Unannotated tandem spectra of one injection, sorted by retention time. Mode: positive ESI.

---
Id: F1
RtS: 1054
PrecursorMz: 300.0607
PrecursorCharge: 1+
mz: [72.023, 91.057, 221.200, 269.995, 284.051, 285.031, 286.026]
intensity: [16, 19, 76, 49, 20, 20, 100]

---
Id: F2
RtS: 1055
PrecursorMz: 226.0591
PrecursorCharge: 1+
mz: [52.978, 53.040, 56.935, 91.058, 107.050]
intensity: [81, 92, 100, 94, 100]

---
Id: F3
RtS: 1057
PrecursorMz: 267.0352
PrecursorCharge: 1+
mz: [73.047, 91.058, 200.905, 227.022, 229.001, 247.011, 252.984, 265.021, 267.035]
intensity: [51, 100, 6, 14, 33, 5, 21, 11, 17]

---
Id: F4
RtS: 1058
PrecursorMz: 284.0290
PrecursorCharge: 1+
mz: [73.048, 91.058, 104.921, 269.974, 269.998]
intensity: [25, 42, 16, 39, 100]

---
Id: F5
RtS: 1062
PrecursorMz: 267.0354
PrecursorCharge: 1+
mz: [73.047, 91.058, 126.893, 211.028, 227.022, 229.002, 247.015, 252.983, 265.021, 267.035]
intensity: [53, 100, 5, 7, 13, 24, 6, 22, 17, 16]

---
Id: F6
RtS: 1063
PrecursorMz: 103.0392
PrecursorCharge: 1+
mz: [57.034, 60.045, 72.045, 73.047, 91.058, 91.997, 93.037, 103.039]
intensity: [53, 9, 46, 35, 100, 7, 14, 11]

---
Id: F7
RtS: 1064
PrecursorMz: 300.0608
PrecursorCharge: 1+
mz: [91.018, 91.058, 221.189, 269.996, 286.027]
intensity: [13, 25, 49, 44, 100]

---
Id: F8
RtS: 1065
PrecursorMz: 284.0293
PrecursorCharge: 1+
mz: [64.038, 73.047, 75.044, 91.058, 93.054, 124.069, 269.976, 269.998]
intensity: [16, 27, 24, 44, 25, 15, 80, 100]

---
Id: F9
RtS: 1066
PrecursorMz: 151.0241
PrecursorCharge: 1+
mz: [52.991, 73.047, 81.070, 90.055, 91.058, 95.086, 107.086, 109.065, 109.102, 123.080, 133.065, 151.024]
intensity: [46, 54, 48, 37, 46, 66, 39, 94, 74, 50, 51, 100]

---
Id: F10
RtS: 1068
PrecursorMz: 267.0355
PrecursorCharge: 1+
mz: [60.031, 73.047, 91.058, 106.965, 153.805, 197.005, 223.847, 223.869, 227.022, 229.002, 229.843, 252.983, 265.020, 267.035]
intensity: [5, 71, 100, 6, 6, 6, 10, 6, 12, 33, 9, 21, 13, 18]

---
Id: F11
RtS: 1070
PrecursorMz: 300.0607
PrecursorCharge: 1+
mz: [91.058, 229.131, 269.996, 284.049, 286.029]
intensity: [18, 11, 20, 17, 100]

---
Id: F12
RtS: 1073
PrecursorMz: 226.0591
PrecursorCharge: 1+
mz: [89.873, 139.099, 191.791]
intensity: [100, 87, 98]

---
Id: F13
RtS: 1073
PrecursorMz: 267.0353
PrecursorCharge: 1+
mz: [73.047, 91.058, 121.054, 131.856, 220.159, 227.022, 229.000, 247.011, 252.983, 265.021, 267.035]
intensity: [48, 100, 7, 5, 26, 7, 34, 9, 18, 13, 17]

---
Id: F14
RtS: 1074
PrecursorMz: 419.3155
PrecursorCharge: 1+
mz: [57.071, 71.086, 85.102, 101.063, 149.023, 315.218]
intensity: [40, 100, 43, 5, 75, 7]

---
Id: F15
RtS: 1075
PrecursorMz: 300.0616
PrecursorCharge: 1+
mz: [91.057, 150.873, 189.907, 233.134, 265.188, 269.996, 284.049, 286.027]
intensity: [16, 13, 15, 12, 13, 32, 22, 100]

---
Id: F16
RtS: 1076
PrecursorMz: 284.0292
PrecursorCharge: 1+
mz: [73.047, 91.058, 93.054, 228.040, 258.153, 269.976, 269.998]
intensity: [30, 63, 23, 19, 17, 88, 100]

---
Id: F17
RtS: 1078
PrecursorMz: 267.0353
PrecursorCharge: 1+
mz: [73.047, 91.058, 229.001, 247.013, 252.983, 256.880, 265.019, 267.035]
intensity: [71, 100, 38, 9, 19, 6, 13, 21]

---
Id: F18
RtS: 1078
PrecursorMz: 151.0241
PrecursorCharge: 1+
mz: [79.919, 81.071, 93.037, 93.054, 93.070, 95.086, 107.086, 109.065, 109.101, 151.025]
intensity: [37, 39, 42, 44, 47, 47, 73, 100, 54, 81]

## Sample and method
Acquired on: Q Exactive HF
Preparation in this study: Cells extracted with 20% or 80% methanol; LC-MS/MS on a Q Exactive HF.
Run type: pooled QC
Data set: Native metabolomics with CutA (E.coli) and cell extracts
